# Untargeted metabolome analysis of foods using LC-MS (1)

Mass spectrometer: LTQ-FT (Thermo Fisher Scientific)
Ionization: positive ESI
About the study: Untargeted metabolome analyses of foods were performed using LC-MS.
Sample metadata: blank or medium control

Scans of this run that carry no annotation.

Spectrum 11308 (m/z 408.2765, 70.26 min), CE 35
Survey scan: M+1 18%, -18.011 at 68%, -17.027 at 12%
Product m/z	RA
173.220	49
271.139	10
310.797	13
337.303	100
362.052	30
372.965	15
385.710	30
389.446	26
390.320	92
390.970	88

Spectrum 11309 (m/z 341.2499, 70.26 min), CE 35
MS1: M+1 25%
Product m/z	RA
175.045	2
247.205	2
295.125	3
305.361	6
323.236	100

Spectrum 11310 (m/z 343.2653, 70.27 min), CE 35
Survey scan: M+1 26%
Product m/z	RA
307.195	7
325.247	100

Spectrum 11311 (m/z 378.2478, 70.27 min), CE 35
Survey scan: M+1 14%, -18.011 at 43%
Product m/z	RA
139.020	8
172.907	11
182.989	10
288.954	18
310.801	8
326.086	8
342.655	53
359.790	23
360.663	100
361.430	25

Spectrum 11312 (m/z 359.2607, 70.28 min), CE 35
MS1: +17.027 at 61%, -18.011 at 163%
Product m/z	RA
191.101	4
233.201	3
247.130	4
251.176	15
265.256	7
301.086	3
310.245	6
312.936	4
341.201	100
341.851	6

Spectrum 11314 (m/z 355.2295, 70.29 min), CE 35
Product m/z	RA
212.171	3
239.162	3
260.994	3
262.235	3
266.984	3
276.944	3
283.305	3
313.829	18
327.659	5
337.225	100

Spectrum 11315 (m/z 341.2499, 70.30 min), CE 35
Product m/z	RA
135.003	3
149.107	4
211.040	3
247.289	4
323.238	100
341.250	4

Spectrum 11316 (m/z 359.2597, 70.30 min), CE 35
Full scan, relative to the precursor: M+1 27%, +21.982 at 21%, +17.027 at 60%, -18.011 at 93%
Product m/z	RA
251.297	13
265.266	3
310.373	3
317.975	3
323.355	10
325.040	4
341.298	100
342.272	2

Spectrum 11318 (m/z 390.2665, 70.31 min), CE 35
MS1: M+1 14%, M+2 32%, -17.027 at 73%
Product m/z	RA
169.065	5
171.156	6
326.949	8
341.267	100
348.943	8
355.100	88
359.037	8
360.813	6
372.175	24
373.090	20

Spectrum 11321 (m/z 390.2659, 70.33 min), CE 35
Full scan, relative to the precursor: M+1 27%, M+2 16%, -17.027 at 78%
Product m/z	RA
331.391	8
337.220	9
341.269	100
343.767	5
355.158	84
359.364	14
371.430	7
372.206	11
372.863	45
381.183	12

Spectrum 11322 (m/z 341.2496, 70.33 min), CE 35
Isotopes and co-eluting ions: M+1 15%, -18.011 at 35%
Product m/z	RA
135.014	2
247.191	3
305.036	3
323.361	100

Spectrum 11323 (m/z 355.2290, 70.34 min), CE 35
Product m/z	RA
198.976	2
224.973	3
243.177	4
297.289	3
309.384	3
313.791	57
319.152	7
331.988	4
337.323	100
346.398	4

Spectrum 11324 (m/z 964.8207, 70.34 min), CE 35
Product m/z	RA
307.092	35
673.999	45
773.560	25
876.973	100
892.503	37
929.194	72
945.733	32

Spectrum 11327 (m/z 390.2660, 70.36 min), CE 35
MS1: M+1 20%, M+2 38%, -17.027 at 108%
Product m/z	RA
219.105	14
263.029	6
337.204	32
340.688	32
341.375	100
354.667	83
355.291	87
359.231	20
372.328	8
373.216	89

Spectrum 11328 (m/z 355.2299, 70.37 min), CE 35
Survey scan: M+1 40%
Product m/z	RA
146.918	5
243.203	3
254.910	3
309.232	5
313.864	27
331.397	4
332.324	5
337.258	100
345.680	2

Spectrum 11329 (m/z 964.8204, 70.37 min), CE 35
Product m/z	RA
811.457	100

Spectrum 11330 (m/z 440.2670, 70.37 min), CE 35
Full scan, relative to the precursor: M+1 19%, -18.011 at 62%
Product m/z	RA
145.102	17
213.250	19
282.049	19
314.100	16
329.279	18
339.226	29
391.326	20
404.038	16
421.766	52
422.382	100

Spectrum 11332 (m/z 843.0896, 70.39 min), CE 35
Product m/z	RA
256.867	33
450.073	62
558.165	62
686.946	49
694.238	45
705.061	100
835.930	69

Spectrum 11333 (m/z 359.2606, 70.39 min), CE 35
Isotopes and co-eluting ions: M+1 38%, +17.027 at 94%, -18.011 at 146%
Product m/z	RA
265.269	3
271.010	2
294.748	2
323.382	6
341.260	100

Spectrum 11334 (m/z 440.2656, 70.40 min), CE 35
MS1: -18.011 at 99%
Product m/z	RA
146.942	14
239.044	48
240.246	12
346.323	13
351.216	27
366.055	28
379.905	100
399.045	42
407.234	26
423.244	55

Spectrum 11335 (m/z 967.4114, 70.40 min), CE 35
Product m/z	RA
891.452	72
947.840	61
948.646	100
949.277	37

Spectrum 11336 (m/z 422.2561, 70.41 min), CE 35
Product m/z	RA
199.133	22
225.144	23
271.231	30
282.991	27
322.241	26
337.369	100
355.274	23
373.030	38
387.060	56
404.145	74

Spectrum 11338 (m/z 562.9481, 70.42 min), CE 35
Product m/z	RA
214.813	38
313.224	100
397.079	35
513.364	40
516.527	33
527.029	49
528.850	44
544.268	48
545.310	43
554.131	88

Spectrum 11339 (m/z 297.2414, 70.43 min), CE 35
Product m/z	RA
142.912	2
164.919	2
166.830	3
197.033	2
219.009	2
239.127	5
256.131	3
261.251	6
269.221	4
279.245	100

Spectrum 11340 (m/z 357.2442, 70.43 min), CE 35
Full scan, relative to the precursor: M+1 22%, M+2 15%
Product m/z	RA
213.250	3
270.222	2
308.051	3
315.363	4
315.992	13
321.266	6
323.328	4
334.068	3
339.261	100
340.073	2

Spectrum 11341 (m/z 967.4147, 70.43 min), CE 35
Product m/z	RA
924.547	66
941.506	100
948.533	37

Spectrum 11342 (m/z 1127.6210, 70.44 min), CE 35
Product m/z	RA
909.826	100
1068.172	7

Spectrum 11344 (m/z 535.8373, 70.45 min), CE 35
Product m/z	RA
377.899	34
396.075	41
423.894	100
435.231	44
468.868	32
470.453	47
500.332	33
517.207	54
518.153	63
520.651	56

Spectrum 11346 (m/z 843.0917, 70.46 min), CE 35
Product m/z	RA
527.165	26
797.402	25
799.467	13
809.001	51
824.589	100
825.371	18

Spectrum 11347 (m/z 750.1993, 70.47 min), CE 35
Product m/z	RA
219.121	41
700.312	41
731.780	100
734.395	50

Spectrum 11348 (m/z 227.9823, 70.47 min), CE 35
Product m/z	RA
108.844	2
136.970	2
151.055	4
155.083	2
175.066	44
186.872	19
193.167	100
209.092	2
210.130	41
211.057	92

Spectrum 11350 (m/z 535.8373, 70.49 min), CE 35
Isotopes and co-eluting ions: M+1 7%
Product m/z	RA
311.834	15
364.920	21
423.370	19
423.989	100
461.350	23
464.254	13
471.521	27
514.588	13
517.232	41
518.401	63

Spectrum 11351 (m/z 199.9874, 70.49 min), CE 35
Product m/z	RA
158.907	100

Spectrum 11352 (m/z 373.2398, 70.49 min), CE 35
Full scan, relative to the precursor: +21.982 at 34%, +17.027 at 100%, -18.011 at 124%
Product m/z	RA
136.997	6
255.263	6
264.997	7
279.317	10
281.207	12
313.140	5
327.196	36
336.748	5
345.108	7
355.117	100

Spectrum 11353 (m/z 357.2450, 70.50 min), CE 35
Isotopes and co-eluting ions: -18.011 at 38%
Product m/z	RA
151.069	2
265.198	3
315.915	16
316.699	2
321.237	9
334.803	2
339.194	100

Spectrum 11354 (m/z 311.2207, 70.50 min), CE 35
Product m/z	RA
138.963	2
180.795	3
210.993	3
239.016	2
251.300	3
253.278	4
267.002	4
270.048	8
275.239	21
293.235	100

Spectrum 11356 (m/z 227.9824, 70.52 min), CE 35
Product m/z	RA
96.933	3
109.036	3
110.979	2
151.081	4
175.174	52
186.851	11
193.082	100
210.239	47
211.087	90

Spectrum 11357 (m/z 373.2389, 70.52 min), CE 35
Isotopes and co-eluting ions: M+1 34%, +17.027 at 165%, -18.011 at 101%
Product m/z	RA
214.985	11
265.294	32
271.308	11
279.157	13
301.072	16
327.188	14
337.393	25
345.056	9
355.160	100
356.754	29

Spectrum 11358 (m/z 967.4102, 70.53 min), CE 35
Product m/z	RA
743.981	100
749.024	11
804.620	58
925.873	51

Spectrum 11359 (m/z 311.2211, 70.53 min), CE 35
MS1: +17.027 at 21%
Product m/z	RA
171.130	3
180.942	5
204.989	3
239.134	5
253.207	8
270.228	3
275.226	13
293.115	100
294.249	3
297.758	3

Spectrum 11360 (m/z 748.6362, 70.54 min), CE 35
Product m/z	RA
619.287	100
685.461	62

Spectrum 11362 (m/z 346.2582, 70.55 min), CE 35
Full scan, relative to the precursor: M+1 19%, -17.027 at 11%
Product m/z	RA
133.111	32
181.125	23
217.192	28
229.211	26
275.113	39
275.917	25
293.295	43
310.253	38
328.026	100
329.091	94

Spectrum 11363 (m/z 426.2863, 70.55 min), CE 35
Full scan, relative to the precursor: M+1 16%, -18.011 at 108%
Product m/z	RA
281.259	18
359.079	13
366.109	10
371.258	12
380.230	13
382.069	10
390.907	46
395.270	10
408.229	100
409.063	43

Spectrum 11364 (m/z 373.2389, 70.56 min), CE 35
Product m/z	RA
279.192	23
281.170	15
309.059	15
315.171	9
327.300	14
327.907	9
330.739	10
337.223	19
355.257	100
356.182	11

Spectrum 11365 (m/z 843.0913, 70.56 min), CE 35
Product m/z	RA
509.747	69
596.673	20
663.346	86
684.263	27
720.275	79
780.363	40
807.304	83
824.419	100
825.677	57
834.653	62

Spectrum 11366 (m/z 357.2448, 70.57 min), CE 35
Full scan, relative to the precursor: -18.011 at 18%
Product m/z	RA
245.144	3
295.286	3
315.852	9
321.095	6
339.314	100

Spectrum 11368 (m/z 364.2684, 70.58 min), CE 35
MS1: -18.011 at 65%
Product m/z	RA
134.987	11
277.075	19
287.191	40
315.832	17
319.979	11
328.903	32
345.671	51
346.308	100
347.089	16
355.883	26

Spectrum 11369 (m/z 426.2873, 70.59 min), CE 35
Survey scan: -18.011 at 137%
Product m/z	RA
167.155	10
241.145	14
281.022	24
286.265	9
301.206	8
354.251	17
382.364	17
390.978	100
408.221	81
409.058	17

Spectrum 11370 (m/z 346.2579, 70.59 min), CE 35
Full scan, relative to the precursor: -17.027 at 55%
Product m/z	RA
122.967	25
168.980	29
241.098	35
253.213	43
257.324	24
275.177	66
293.258	62
311.081	22
328.063	28
329.222	100

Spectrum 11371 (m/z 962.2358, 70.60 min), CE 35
Product m/z	RA
270.772	100
471.299	25
833.405	45
943.240	24

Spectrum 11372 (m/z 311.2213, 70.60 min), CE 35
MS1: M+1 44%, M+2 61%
Product m/z	RA
139.081	3
197.047	3
213.151	2
233.209	5
253.072	4
255.212	3
275.200	8
283.214	2
293.192	100

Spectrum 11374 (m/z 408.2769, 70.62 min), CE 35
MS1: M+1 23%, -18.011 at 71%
Product m/z	RA
124.165	4
187.215	12
318.973	26
359.157	15
372.191	5
372.809	19
377.010	7
390.348	100
391.366	52

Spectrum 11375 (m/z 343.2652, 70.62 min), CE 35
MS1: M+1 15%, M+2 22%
Product m/z	RA
307.102	6
325.254	100

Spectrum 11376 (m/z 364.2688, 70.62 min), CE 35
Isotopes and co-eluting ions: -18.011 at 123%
Product m/z	RA
135.088	7
141.053	8
240.263	7
287.033	7
293.282	8
309.821	6
315.134	11
329.100	15
346.241	100
347.140	16

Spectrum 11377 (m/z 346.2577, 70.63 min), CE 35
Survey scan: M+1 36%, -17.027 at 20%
Product m/z	RA
140.963	23
211.194	38
221.022	21
239.086	58
275.189	79
293.194	100
310.342	41
314.967	40
328.210	72
329.000	54

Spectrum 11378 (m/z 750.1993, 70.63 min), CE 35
Product m/z	RA
279.283	39
448.441	61
541.285	25
632.808	33
653.905	100
710.825	21
731.901	99
733.134	23

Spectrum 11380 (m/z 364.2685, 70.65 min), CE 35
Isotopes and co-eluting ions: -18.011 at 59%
Product m/z	RA
163.015	13
235.126	17
259.241	14
277.191	17
295.208	13
322.888	19
328.683	34
346.265	100
347.231	31
355.011	15

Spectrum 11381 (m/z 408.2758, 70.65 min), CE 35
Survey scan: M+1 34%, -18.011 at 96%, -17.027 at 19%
Product m/z	RA
211.201	43
265.033	81
298.727	100
337.115	76
359.430	41
362.943	61
373.404	55
377.142	45
384.173	55
386.457	37

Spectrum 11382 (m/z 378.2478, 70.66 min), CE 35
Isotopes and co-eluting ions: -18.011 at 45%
Product m/z	RA
121.033	20
241.279	21
243.262	13
247.725	23
284.207	15
342.944	43
360.725	100
361.392	32
363.247	22
369.339	28

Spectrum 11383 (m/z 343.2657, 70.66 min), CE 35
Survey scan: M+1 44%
Product m/z	RA
307.231	4
325.243	100

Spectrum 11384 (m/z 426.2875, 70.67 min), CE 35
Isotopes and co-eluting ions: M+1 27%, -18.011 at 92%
Product m/z	RA
158.963	34
207.148	25
213.225	56
227.116	38
274.252	88
299.238	19
385.184	71
385.959	31
409.936	100
410.892	33

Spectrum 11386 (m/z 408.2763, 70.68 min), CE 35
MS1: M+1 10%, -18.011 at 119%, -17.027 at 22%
Product m/z	RA
264.997	18
314.281	15
321.320	12
355.018	31
359.003	14
373.391	27
384.860	16
390.420	100
391.213	31
399.236	15

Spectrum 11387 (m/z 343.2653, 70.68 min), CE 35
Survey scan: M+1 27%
Product m/z	RA
283.173	4
302.358	3
307.253	5
325.314	100
326.198	3

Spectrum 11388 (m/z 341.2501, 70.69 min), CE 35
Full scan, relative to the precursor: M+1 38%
Product m/z	RA
135.039	2
247.132	3
323.282	100

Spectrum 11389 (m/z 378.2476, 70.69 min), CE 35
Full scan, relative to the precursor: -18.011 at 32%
Product m/z	RA
139.174	23
151.065	19
153.119	16
157.060	19
181.172	17
215.162	19
342.845	72
356.911	16
360.346	92
361.119	100

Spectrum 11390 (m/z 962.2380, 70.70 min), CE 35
Product m/z	RA
363.438	46
748.452	54
812.609	64
898.137	100

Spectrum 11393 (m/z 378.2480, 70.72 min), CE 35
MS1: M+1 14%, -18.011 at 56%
Product m/z	RA
135.044	21
153.121	11
197.197	21
273.110	11
289.021	26
292.357	12
295.337	11
342.856	55
360.176	100
361.040	42

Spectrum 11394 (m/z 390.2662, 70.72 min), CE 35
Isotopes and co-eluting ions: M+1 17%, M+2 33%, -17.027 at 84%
Product m/z	RA
254.933	3
268.871	7
311.082	5
327.015	5
337.414	3
341.291	87
344.100	6
355.150	100
359.171	11
373.315	54

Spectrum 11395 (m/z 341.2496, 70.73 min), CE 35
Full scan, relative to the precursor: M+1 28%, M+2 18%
Product m/z	RA
135.041	4
161.060	2
211.195	3
235.176	3
247.273	3
295.202	3
299.034	3
305.321	3
323.249	100
324.091	2

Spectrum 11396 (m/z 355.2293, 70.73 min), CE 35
Product m/z	RA
261.265	2
313.774	33
319.070	4
337.278	100

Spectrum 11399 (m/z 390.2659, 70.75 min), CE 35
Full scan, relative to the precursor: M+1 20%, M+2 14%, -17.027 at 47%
Product m/z	RA
157.986	5
199.917	3
236.787	5
241.067	8
323.666	7
337.315	6
341.344	100
355.108	77
359.082	10
372.947	62

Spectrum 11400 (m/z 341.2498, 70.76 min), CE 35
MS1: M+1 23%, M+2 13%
Product m/z	RA
121.098	2
149.069	4
174.975	3
247.195	4
295.130	7
299.275	4
305.228	6
323.300	100

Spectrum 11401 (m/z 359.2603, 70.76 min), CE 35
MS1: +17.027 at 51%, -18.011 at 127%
Product m/z	RA
265.264	8
313.337	2
323.305	11
339.044	2
341.232	100

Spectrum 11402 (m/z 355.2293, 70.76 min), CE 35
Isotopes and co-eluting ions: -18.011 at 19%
Product m/z	RA
224.974	4
242.989	3
261.266	2
295.224	3
313.884	37
319.180	2
331.099	3
337.177	100
338.363	3

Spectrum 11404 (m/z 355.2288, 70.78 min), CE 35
Product m/z	RA
183.164	2
188.941	2
212.789	3
267.041	3
309.355	3
313.862	47
319.186	3
331.720	5
337.218	100
346.709	2

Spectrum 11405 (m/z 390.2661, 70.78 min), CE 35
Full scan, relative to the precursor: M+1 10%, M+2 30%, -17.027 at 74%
Product m/z	RA
199.005	4
260.173	5
317.114	6
341.358	71
342.672	6
355.142	100
359.017	33
361.251	4
372.325	37
373.207	62

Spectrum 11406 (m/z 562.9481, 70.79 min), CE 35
Product m/z	RA
249.967	60
268.968	45
329.212	100
341.383	46
436.747	32
515.960	35
526.917	31
543.956	75
545.391	52
546.888	27

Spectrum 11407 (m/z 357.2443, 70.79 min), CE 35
Product m/z	RA
121.000	3
247.173	9
251.238	15
265.249	6
285.198	7
295.313	3
310.095	7
315.272	4
323.266	10
341.349	100

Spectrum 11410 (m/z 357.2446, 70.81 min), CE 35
Product m/z	RA
169.166	3
233.251	5
251.264	13
263.028	2
265.207	5
310.173	3
313.333	5
323.155	11
341.241	100
342.112	5

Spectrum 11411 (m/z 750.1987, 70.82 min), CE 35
Product m/z	RA
380.815	100
395.258	60
667.254	58
699.813	37

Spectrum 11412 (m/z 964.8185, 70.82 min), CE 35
Product m/z	RA
498.684	33
736.339	20
946.067	100
951.785	16

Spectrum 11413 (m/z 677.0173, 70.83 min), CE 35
Product m/z	RA
394.247	39
409.060	65
425.358	36
434.677	30
465.802	65
586.555	40
619.711	32
633.279	58
639.042	100
659.415	76

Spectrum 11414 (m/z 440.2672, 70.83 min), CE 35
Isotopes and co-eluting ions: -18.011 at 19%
Product m/z	RA
241.177	15
381.285	27
393.848	26
395.201	30
397.014	29
405.419	53
421.493	51
422.344	100
423.237	19
432.217	23

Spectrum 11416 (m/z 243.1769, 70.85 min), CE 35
Product m/z	RA
76.871	7
130.882	2
142.993	8
146.903	4
155.068	2
164.961	13
169.088	4
225.084	100

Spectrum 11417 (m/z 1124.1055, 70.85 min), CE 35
Product m/z	RA
637.568	28
666.060	35
695.084	14
778.077	46
779.981	100
998.805	37
1106.039	39

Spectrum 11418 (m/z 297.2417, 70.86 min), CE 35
Product m/z	RA
179.118	2
183.083	3
233.224	3
239.226	9
251.296	3
255.143	3
255.986	4
261.164	3
268.885	2
279.212	100

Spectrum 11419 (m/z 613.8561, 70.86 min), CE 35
Product m/z	RA
307.242	34
350.139	38
524.408	46
553.439	25
560.339	41
577.264	100
582.119	31
591.086	82
595.405	62
604.672	23

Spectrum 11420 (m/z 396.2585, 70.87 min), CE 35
Product m/z	RA
271.163	4
313.206	7
336.397	10
351.220	4
354.932	3
359.917	11
365.145	7
378.283	100
379.427	8
387.095	10

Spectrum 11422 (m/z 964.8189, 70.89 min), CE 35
Product m/z	RA
297.795	14
437.737	35
890.045	93
937.468	47
946.183	100
948.878	71
955.780	19

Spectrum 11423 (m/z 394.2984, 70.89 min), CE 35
Product m/z	RA
157.168	9
229.233	8
268.143	9
274.760	9
322.787	9
341.188	8
358.255	19
359.137	7
376.390	36
377.307	100

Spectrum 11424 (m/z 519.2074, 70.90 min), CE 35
Product m/z	RA
190.122	14
284.217	25
417.398	43
454.783	13
463.100	17
475.392	21
477.154	18
482.679	24
500.768	100
501.650	60

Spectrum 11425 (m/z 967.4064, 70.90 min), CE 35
Product m/z	RA
597.272	100
880.224	36
948.759	52

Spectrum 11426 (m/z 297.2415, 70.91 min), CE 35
Product m/z	RA
169.113	2
195.158	4
197.039	5
211.018	3
239.248	6
243.117	3
251.310	5
257.084	2
261.221	3
279.255	100

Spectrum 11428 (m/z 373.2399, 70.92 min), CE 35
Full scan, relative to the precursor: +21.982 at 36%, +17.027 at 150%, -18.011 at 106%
Product m/z	RA
251.897	4
279.307	9
281.176	10
285.104	3
309.155	3
333.793	4
337.301	11
355.179	100
356.249	13
364.830	5

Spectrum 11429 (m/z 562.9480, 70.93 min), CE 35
Product m/z	RA
278.822	100
375.175	15
457.195	53
461.157	29
467.037	24
479.079	77
504.656	42
505.536	24
535.926	79
545.050	48

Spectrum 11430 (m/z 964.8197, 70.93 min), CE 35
Product m/z	RA
376.988	13
567.009	14
691.115	9
816.050	27
884.463	13
902.840	10
928.405	46
946.438	48
951.289	81
956.589	100

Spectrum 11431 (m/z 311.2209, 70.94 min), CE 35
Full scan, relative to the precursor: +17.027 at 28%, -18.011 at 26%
Product m/z	RA
196.999	2
210.980	4
229.182	2
249.249	3
275.327	7
283.287	2
293.188	100

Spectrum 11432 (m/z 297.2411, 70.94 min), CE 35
Product m/z	RA
197.107	7
199.021	3
211.098	4
225.176	2
239.012	8
255.123	2
255.968	2
261.135	7
279.099	100
280.143	2

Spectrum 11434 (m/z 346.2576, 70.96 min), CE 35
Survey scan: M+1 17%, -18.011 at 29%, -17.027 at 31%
Product m/z	RA
127.039	12
235.238	25
241.095	26
275.177	41
293.161	51
297.081	19
311.070	16
315.230	13
328.212	100
329.143	23

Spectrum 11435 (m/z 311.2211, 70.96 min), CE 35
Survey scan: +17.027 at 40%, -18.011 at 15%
Product m/z	RA
171.101	2
211.121	2
251.087	2
253.126	9
267.107	4
269.109	2
275.177	8
293.246	100

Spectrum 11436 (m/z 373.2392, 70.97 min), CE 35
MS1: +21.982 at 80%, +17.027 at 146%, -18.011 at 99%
Product m/z	RA
154.990	5
265.330	3
279.319	8
281.255	15
300.924	4
311.039	7
327.189	15
336.818	4
337.660	16
355.263	100

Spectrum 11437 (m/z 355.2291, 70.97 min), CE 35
Product m/z	RA
189.086	2
201.083	3
215.010	3
245.200	4
299.306	2
315.662	8
321.354	4
329.181	2
333.743	3
339.200	100

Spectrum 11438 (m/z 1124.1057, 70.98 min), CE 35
Product m/z	RA
790.518	99
949.338	100
966.364	45

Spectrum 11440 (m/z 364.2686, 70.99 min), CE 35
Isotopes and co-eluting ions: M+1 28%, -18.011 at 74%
Product m/z	RA
122.921	12
153.116	12
241.049	18
277.186	12
295.011	13
300.838	14
319.931	17
328.750	18
346.112	100
347.303	23

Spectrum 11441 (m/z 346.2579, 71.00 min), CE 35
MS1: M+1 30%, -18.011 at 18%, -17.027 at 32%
Product m/z	RA
175.061	17
223.015	23
241.019	29
275.317	33
293.186	55
297.025	23
310.317	22
315.372	27
327.971	100
329.165	28

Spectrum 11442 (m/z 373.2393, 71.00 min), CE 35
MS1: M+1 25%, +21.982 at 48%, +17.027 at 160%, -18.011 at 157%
Product m/z	RA
136.861	13
139.100	19
265.199	21
279.286	18
303.222	14
313.198	11
327.131	16
338.211	25
342.224	14
355.181	100

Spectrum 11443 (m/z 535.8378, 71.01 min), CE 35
Product m/z	RA
308.146	14
317.868	20
399.482	20
455.164	22
459.062	18
467.712	24
482.355	31
488.900	17
512.087	14
526.235	100

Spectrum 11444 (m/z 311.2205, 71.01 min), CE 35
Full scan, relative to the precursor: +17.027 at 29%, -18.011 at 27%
Product m/z	RA
211.099	5
227.183	3
253.090	6
265.227	2
270.005	5
275.182	11
279.134	2
293.217	100

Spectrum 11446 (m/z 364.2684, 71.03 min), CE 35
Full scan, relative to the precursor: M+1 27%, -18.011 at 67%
Product m/z	RA
136.981	15
160.859	11
206.984	11
265.013	18
277.118	10
279.075	24
315.290	29
329.254	40
346.045	100
347.211	24

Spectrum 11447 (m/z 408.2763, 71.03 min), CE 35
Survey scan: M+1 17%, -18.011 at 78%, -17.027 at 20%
Product m/z	RA
156.974	13
248.286	10
317.655	10
323.167	17
333.339	15
359.140	12
365.148	14
367.233	12
390.306	100
391.198	37

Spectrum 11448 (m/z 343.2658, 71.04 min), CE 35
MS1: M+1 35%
Product m/z	RA
193.120	2
219.045	2
247.252	3
307.289	6
325.348	100

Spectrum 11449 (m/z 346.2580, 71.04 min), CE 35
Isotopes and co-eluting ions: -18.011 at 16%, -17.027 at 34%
Product m/z	RA
223.202	22
235.070	33
239.163	29
275.165	100
279.070	24
283.257	22
293.283	74
297.203	22
328.325	75
329.108	36

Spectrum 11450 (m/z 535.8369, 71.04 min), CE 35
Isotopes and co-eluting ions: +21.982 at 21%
Product m/z	RA
267.142	63
351.413	18
353.256	21
438.756	45
447.893	23
455.247	41
464.436	26
500.041	25
517.407	100
518.167	42

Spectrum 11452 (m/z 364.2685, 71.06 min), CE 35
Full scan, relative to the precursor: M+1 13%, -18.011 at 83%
Product m/z	RA
122.844	20
150.975	19
155.004	12
201.167	12
237.102	17
287.091	12
319.851	31
323.163	15
346.135	100
347.172	19

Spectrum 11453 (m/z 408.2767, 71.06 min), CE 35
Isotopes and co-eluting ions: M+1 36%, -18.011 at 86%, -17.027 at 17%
Product m/z	RA
243.268	10
265.190	10
318.935	22
320.387	12
323.711	10
337.354	19
355.417	12
373.287	18
390.346	100
391.225	23

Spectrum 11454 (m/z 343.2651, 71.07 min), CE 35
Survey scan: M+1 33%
Product m/z	RA
169.024	2
215.062	3
302.143	3
307.138	5
325.322	100

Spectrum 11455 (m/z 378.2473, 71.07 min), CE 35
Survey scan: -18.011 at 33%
Product m/z	RA
141.025	17
153.068	17
157.109	28
253.219	18
287.954	16
298.075	23
336.310	17
343.049	68
360.261	100
361.070	57

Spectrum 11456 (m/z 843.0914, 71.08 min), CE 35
Product m/z	RA
662.871	16
665.034	90
717.025	100
754.894	16
804.842	32
832.584	67
838.121	62
